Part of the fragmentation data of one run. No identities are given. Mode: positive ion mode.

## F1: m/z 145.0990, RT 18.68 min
Ion m/z: 69.036 84.996 87.040 87.045 127.075 127.079 145.098 145.101
Height: 0.727 0.273 0.727 0.727 0.818 0.455 1.000 0.818

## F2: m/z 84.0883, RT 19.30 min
Ion m/z: 83.998 84.042 84.051 84.081 84.086
Height: 0.046 0.096 0.046 1.000 0.422

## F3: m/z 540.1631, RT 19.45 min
Ion m/z: 223.065 283.044 477.872 478.824 507.117 523.128 523.289 538.492 540.162
Height: 0.103 0.103 0.103 0.103 0.103 0.154 0.103 0.103 1.000

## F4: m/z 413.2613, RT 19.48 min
Ion m/z: 59.064 368.969 413.257
Height: 0.189 0.189 1.000

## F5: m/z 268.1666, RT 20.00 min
Ion m/z: 84.083 152.101 191.156 195.098 209.160 226.136 251.181
Height: 0.500 0.500 0.500 0.500 1.000 1.000 1.000

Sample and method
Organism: Homo sapiens
Preparation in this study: Plasma lipid extraction; UPLC (ACQUITY H-Class) coupled to TripleTOF 5600 mass spectrometer.
Material: plasma
Clinical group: cervical intraepithelial neoplasia grade 2/3
Study: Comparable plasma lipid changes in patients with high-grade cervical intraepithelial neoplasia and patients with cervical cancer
